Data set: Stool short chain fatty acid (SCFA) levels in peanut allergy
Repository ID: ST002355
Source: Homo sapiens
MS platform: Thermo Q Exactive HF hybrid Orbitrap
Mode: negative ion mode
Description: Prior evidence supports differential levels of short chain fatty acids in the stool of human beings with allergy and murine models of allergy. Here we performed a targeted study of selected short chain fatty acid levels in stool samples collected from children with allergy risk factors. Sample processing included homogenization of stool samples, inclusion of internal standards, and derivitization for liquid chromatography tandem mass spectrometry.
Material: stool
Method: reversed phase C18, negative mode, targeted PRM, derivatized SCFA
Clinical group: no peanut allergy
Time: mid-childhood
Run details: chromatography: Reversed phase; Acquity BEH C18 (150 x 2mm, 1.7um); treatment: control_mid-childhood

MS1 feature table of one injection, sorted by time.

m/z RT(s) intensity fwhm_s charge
393.8498 399 4.0e3 14 -
186.8875 399 4.2e3 6 -
244.8881 399 4.0e3 19 -
191.9284 399 3.9e3 14 -
235.9902 399 9.4e3 7 -
182.8994 399 9.4e3 65 -
199.0971 399 9.1e3 49 -
181.0156 399 6.1e3 8 -
249.0302 399 4.9e3 8 -
299.1151 400 1.7e4 2 -
309.9635 400 1.1e4 4 -
157.8716 400 8.5e3 9 -
174.9963 400 7.9e3 7 -
314.8510 400 4.2e3 14 -
211.0460 400 9.1e3 3 -
237.9075 400 4.2e3 5 -
155.9306 400 4.1e3 7 -
167.8359 400 9.6e3 58 -
172.9290 400 4.6e3 10 -
339.1003 400 4.6e3 22 -
298.8875 400 4.4e3 30 -
380.1079 401 1.7e4 3 -
302.0784 401 1.6e4 3 -
365.8893 401 5.1e3 7 -
390.9018 401 4.8e3 14 -
302.0915 401 4.4e3 2 -
364.8781 401 4.2e3 12 -
348.0840 401 4.7e3 3 -
402.1170 402 6.0e3 3 -
298.9430 402 4.0e3 1 -
422.2082 402 2.0e4 3 1
449.2272 402 1.6e4 3 1
499.2165 402 1.3e4 3 -
240.9028 402 4.0e3 23 -
412.0977 402 9.0e3 3 -
298.1046 402 7.0e3 2 -
348.0451 402 6.7e3 3 -
385.2237 402 6.2e3 3 -
448.2192 402 4.5e3 2 -
258.0385 402 4.3e3 25 -
438.8742 402 4.0e3 17 -
257.9087 403 5.8e3 37 -
280.0577 403 6.1e3 3 -
473.1542 403 1.4e4 2 -
238.0468 403 9.0e3 3 -
235.9909 403 8.0e3 3 -
207.9184 403 5.6e3 3 -
212.0197 403 4.9e3 43 -
181.0160 403 4.8e3 2 -
464.8789 403 4.8e3 15 -
267.0464 403 4.0e3 11 -
316.8875 403 3.9e3 4 -
220.0725 404 1.7e4 3 -
413.0168 404 1.5e4 3 -
403.9669 404 1.2e4 2 -
250.0834 404 1.2e4 3 -
450.0747 404 1.0e4 2 -
372.0581 404 7.6e3 3 -
383.0843 404 6.6e3 3 -
366.0709 404 5.8e3 3 -
366.0616 404 5.1e3 3 -
481.0042 404 5.1e3 2 -
291.8747 404 4.5e3 11 -
401.9694 404 1.1e4 3 -
386.0301 404 6.1e3 2 -
315.0970 404 5.0e3 2 -
231.0874 405 4.7e3 14 -
191.1072 405 4.5e3 36 -
356.8881 405 5.0e3 37 -
236.1039 405 4.8e3 26 -
245.1030 405 3.9e3 7 -
249.0309 405 7.1e3 8 -
320.0890 405 5.2e3 2 -
189.9206 405 4.7e3 39 -
248.8914 405 4.4e3 5 -
163.8966 405 6.0e3 61 -
284.9248 405 4.3e3 16 -
198.9661 405 4.2e3 6 -
157.8716 406 8.0e3 6 -
261.8925 406 4.1e3 9 -
154.0137 406 4.8e3 17 -
292.1306 407 2.6e4 3 1
406.1235 407 1.1e4 3 -
364.1995 407 7.5e3 3 -
318.8751 407 4.9e3 26 -
355.8936 407 4.1e3 13 -
197.0813 407 3.9e3 15 -
241.9136 407 3.9e3 5 -
319.1050 407 1.4e4 3 -
171.1020 407 5.4e3 22 -
235.9904 407 9.3e3 6 -
345.1246 407 5.6e3 4 -
209.0791 407 1.1e4 18 -
237.9075 407 4.7e3 9 -
196.8943 407 4.6e3 3 -
154.9729 408 1.7e4 21 -
397.1251 408 6.2e3 4 -
365.8892 408 5.7e3 4 -
191.9308 408 5.2e3 9 -
204.9365 408 4.0e3 11 -
276.9223 408 3.9e3 6 -
339.1002 408 3.9e3 6 -
181.9168 409 4.8e3 30 -
172.9364 409 4.1e3 6 -
320.8911 409 7.0e3 33 -
469.9133 409 4.8e3 39 -
227.0383 409 3.9e3 4 -
180.8125 409 4.2e3 4 -
248.8903 409 4.1e3 4 -
280.8985 409 4.0e3 4 -
186.8874 409 3.9e3 5 -
360.1397 409 5.8e3 2 -
354.8958 409 5.0e3 6 -
236.0867 410 1.2e4 3 -
350.0800 410 1.2e4 3 -
357.1207 410 5.2e3 1 -
350.1165 410 5.1e3 4 -
239.1287 410 4.2e3 6 -
319.9838 410 4.2e3 7 -
316.8749 410 3.9e3 4 -
167.0706 410 3.8e3 8 -
252.0627 410 7.8e3 4 -
304.9177 410 7.0e3 12 -
282.0925 410 7.6e3 3 -
243.1237 410 7.0e3 40 -
165.0297 411 8.5e3 4 -
180.9229 411 6.4e3 9 -
489.8714 411 3.9e3 7 -
320.0502 411 1.3e4 3 -
257.9190 411 9.3e3 43 -
347.0611 412 8.0e3 2 -
327.9214 412 7.5e3 65 -
233.0678 412 6.5e3 3 -
356.1368 412 5.8e3 2 -
176.8835 412 4.9e3 9 -
279.0737 412 4.0e3 2 -
300.9024 412 2.0e4 143 -
157.8716 412 9.6e3 2 -
311.1690 412 8.6e3 21 -
356.9408 412 4.3e3 3 -
279.1101 412 8.1e3 3 -
174.9963 412 7.9e3 4 -
185.9155 412 7.4e3 37 -
254.9057 412 6.3e3 10 -
376.9039 412 6.3e3 14 -
201.1128 412 4.7e3 6 -
194.9882 412 4.6e3 13 -
393.1044 412 4.6e3 2 -
201.9057 413 6.0e3 64 -
290.8988 413 5.4e3 47 -
324.0839 413 1.6e4 6 -
222.8990 413 7.8e3 18 -
350.8587 413 7.2e3 3 -
359.8528 413 4.5e3 1 -
442.8944 413 1.4e4 52 -
181.0157 413 7.4e3 9 -
207.9840 413 6.7e3 2 -
191.9310 413 5.9e3 4 -
180.9302 413 5.9e3 4 -
340.8863 413 5.3e3 5 -
389.0248 413 5.0e3 1 -
235.9905 413 1.1e4 2 -
356.0316 413 9.9e3 5 -
193.0501 413 6.5e3 3 -
396.1681 413 5.7e3 1 -
243.9469 414 2.0e4 13 -
305.0007 414 1.6e4 4 -
153.9324 414 9.5e3 68 -
234.7613 414 2.1e4 8 -
313.0293 414 1.5e4 4 -
359.0354 414 1.2e4 2 -
401.9257 414 9.7e3 3 -
304.1398 414 7.6e3 3 -
480.1274 415 2.7e4 4 -
488.1297 415 2.5e4 3 -
196.9465 415 2.2e4 4 -
322.0220 415 2.1e4 5 -
289.1204 415 1.9e4 5 -
339.9661 415 1.3e4 3 -
426.2099 415 2.3e4 3 -
323.0298 415 1.8e4 4 -
415.9856 415 1.5e4 5 -
224.9211 415 1.4e4 3 -
494.0019 416 2.7e4 5 -
241.0540 416 2.5e4 24 -
482.1279 416 2.3e4 4 -
388.0114 416 2.0e4 4 -
301.1204 416 1.9e4 5 -
330.8994 416 1.9e4 4 -
314.9982 416 1.7e4 2 -
337.9693 416 1.5e4 5 -
383.0172 416 1.5e4 4 -
372.9019 416 1.3e4 7 -
157.8714 416 1.0e4 6 -
211.0916 416 2.4e4 5 -
230.7660 416 2.2e4 8 -
169.0913 416 2.1e4 3 -
258.1034 416 1.9e4 4 -
346.0449 416 1.6e4 3 -
235.9901 416 1.3e4 5 -
424.0190 416 2.1e4 4 -
153.0519 416 1.9e4 5 -
254.9264 416 1.5e4 6 -
275.0939 416 1.5e4 4 -
327.9213 416 1.3e4 2 -
329.1429 416 1.1e4 5 -
308.9887 416 1.1e4 2 -
228.9027 416 9.9e3 16 -
424.0615 416 2.4e4 3 -
227.9815 416 1.9e4 8 -
300.9321 416 1.8e4 5 -
349.9950 416 1.5e4 5 -
359.8714 416 7.7e3 8 -
254.9170 417 2.7e4 8 -
250.0715 417 2.4e4 4 -
345.1829 417 2.1e4 4 -
199.8991 417 1.5e4 44 -
234.9117 417 1.4e4 67 -
305.9715 417 1.0e4 4 -
322.9045 417 8.7e3 3 -
307.8907 417 1.5e4 9 -
200.9190 417 1.2e4 6 -
277.8769 417 1.2e4 66 -
224.9212 417 1.1e4 64 -
174.9963 417 9.7e3 4 -
343.8673 417 1.4e4 53 -
247.0499 417 1.2e4 2 -
188.8871 417 8.3e3 17 -
152.0456 417 8.2e3 2 -
178.8148 418 1.6e4 91 -
440.8897 418 9.0e3 2 -
187.9413 418 8.9e3 67 -
307.9693 418 8.2e3 3 -
316.0001 418 6.3e3 2 -
488.9700 418 5.9e3 2 -
368.8899 418 1.3e4 116 -
306.0498 418 1.2e4 3 -
200.9327 418 1.1e4 38 -
298.1046 418 8.3e3 2 -
424.8186 418 8.0e3 16 -
182.8960 418 6.9e3 5 -
226.9178 418 1.2e4 45 -
282.9498 418 1.1e4 66 -
153.9324 418 9.4e3 18 -
356.8309 418 9.3e3 65 -
218.3208 418 8.4e3 2 -
188.9070 418 8.1e3 29 -
184.8891 418 7.8e3 2 -
314.9928 418 6.7e3 3 -
352.9955 419 2.3e4 4 -
196.9465 419 1.7e4 20 -
223.7290 419 8.6e3 1 -
222.9155 419 8.0e3 21 -
166.9426 419 8.0e3 2 -
309.8703 419 7.7e3 31 -
278.9215 419 6.7e3 31 -
174.0013 419 5.9e3 15 -
323.0632 419 8.1e3 2 -
306.0404 419 7.3e3 3 -
427.8587 419 6.6e3 39 -
236.7588 419 5.6e3 1 -
489.8713 419 5.2e3 6 -
308.9589 419 9.2e3 3 -
187.8882 419 7.7e3 17 -
285.0805 419 5.5e3 13 -
193.0501 419 5.2e3 5 -
351.9010 419 4.9e3 15 -
248.9095 419 4.5e3 16 -
286.9700 419 3.9e3 43 -
246.9652 420 8.6e3 44 -
195.0599 420 4.8e3 1 -
203.2181 420 4.0e3 1 -
187.9339 420 5.3e3 64 -
294.9857 420 5.7e3 2 -
191.9309 420 4.5e3 5 -
164.8947 420 4.4e3 4 -
208.1266 420 1.6e4 2 -
213.1596 420 1.3e4 3 -
235.8629 420 8.8e3 3 -
387.8757 420 5.3e3 64 -
157.0862 420 4.7e3 6 -
194.9882 420 4.3e3 4 -
207.8776 420 3.9e3 2 -
157.8716 421 8.5e3 3 -
180.9294 421 6.4e3 15 -
154.8976 421 4.4e3 6 -
276.9223 421 3.9e3 7 -
363.8697 421 5.5e3 64 -
187.0138 421 4.7e3 38 -
430.0871 421 1.8e4 3 -
324.8589 421 5.3e3 37 -
352.8725 421 5.2e3 64 -
379.0900 421 4.9e3 1 -
274.9605 421 4.1e3 3 -
384.0818 422 1.1e4 3 -
174.9964 422 7.5e3 4 -
160.9820 422 4.2e3 4 -
213.0555 422 1.8e4 3 -
180.8124 422 4.4e3 4 -
291.8748 422 4.1e3 7 -
235.9903 422 9.8e3 4 -
166.9260 422 7.3e3 4 -
354.1502 422 5.5e3 2 -
294.9150 422 5.4e3 63 -
207.9841 422 4.9e3 31 -
341.9059 422 4.2e3 3 -
157.8716 422 7.4e3 4 -
231.0874 422 4.1e3 15 -
223.9019 423 8.1e3 8 -
160.8919 423 8.0e3 65 -
365.8893 423 5.4e3 14 -
155.9306 423 4.4e3 8 -
237.9075 423 4.1e3 6 -
354.8961 423 4.0e3 8 -
227.0383 423 3.9e3 3 -
213.0480 423 5.1e3 6 -
417.9254 423 6.2e3 33 -
185.0061 424 5.2e3 46 -
335.1001 424 7.3e3 3 -
185.0426 424 6.7e3 28 -
191.9300 424 4.1e3 6 -
301.9184 424 1.5e4 68 -
399.9201 424 1.2e4 66 -
235.8615 424 9.6e3 6 -
229.8741 424 9.3e3 65 -
248.8871 424 5.8e3 28 -
207.8777 424 5.0e3 11 -
219.9310 424 4.9e3 24 -
255.8818 424 4.3e3 6 -
332.9323 424 4.3e3 20 -
242.0574 424 3.9e3 4 -
294.0735 425 1.7e4 3 -
160.9146 425 4.3e3 17 -
241.9136 425 3.9e3 5 -
309.8797 425 9.7e3 65 -
246.9364 425 7.8e3 16 -
369.9059 425 6.5e3 61 -
333.1208 425 4.5e3 2 -
340.0788 425 4.1e3 2 -
248.8909 426 4.8e3 10 -
222.9060 426 4.4e3 13 -
267.8871 426 3.9e3 10 -
166.9260 427 5.8e3 2 -
207.0508 427 4.4e3 15 -
287.0447 427 1.0e4 3 -
304.9177 427 6.7e3 41 -
314.8509 427 5.0e3 22 -
191.9311 427 4.8e3 5 -
283.9544 427 3.9e3 2 -
208.9341 428 2.2e4 74 -
157.8716 428 7.8e3 5 -
241.0388 428 5.2e3 3 -
258.0385 428 4.2e3 6 -
336.8910 428 4.1e3 6 -
265.8901 428 1.1e4 67 -
269.1034 428 3.9e3 5 -
314.8741 428 4.9e3 18 -
235.9905 428 9.0e3 4 -
174.9966 428 7.0e3 4 -
249.0305 428 4.9e3 4 -
424.0615 429 1.2e4 4 -
181.0158 429 5.6e3 4 -
334.8808 429 3.8e3 15 -
229.1079 429 1.3e4 34 -
167.0706 429 3.9e3 3 -
267.9089 429 1.0e4 65 -
197.0813 429 3.9e3 14 -
244.8881 429 3.9e3 15 -
395.9089 430 4.1e3 16 -
323.9007 430 4.7e3 53 -
261.8926 430 4.3e3 14 -
257.1396 430 4.3e3 4 -
295.8819 430 4.1e3 14 -
324.8824 431 4.1e3 18 -
229.9371 431 5.9e3 49 -
198.9661 431 5.0e3 16 -
173.1177 431 4.3e3 13 -
342.8251 431 4.1e3 3 -
362.1474 431 1.2e4 4 -
249.0306 431 4.3e3 2 -
298.9435 431 4.2e3 7 -
267.0464 432 4.4e3 16 -
191.9298 432 3.9e3 3 -
190.8879 432 8.1e3 66 -
274.9605 432 3.9e3 10 -
180.0408 433 2.5e4 3 -
352.0766 433 8.4e3 3 -
379.0633 433 5.3e3 3 -
171.8313 433 4.1e3 5 -
191.9300 433 4.0e3 6 -
387.0951 433 1.6e4 3 -
404.0852 433 7.7e3 3 -
477.0644 433 6.8e3 4 -
342.0867 433 4.8e3 2 -
377.0662 433 1.9e4 3 -
154.9729 433 1.7e4 51 -
157.8715 434 6.7e3 6 -
163.0393 434 4.4e3 25 -
430.9286 434 4.3e3 15 -
489.8713 434 4.6e3 5 -
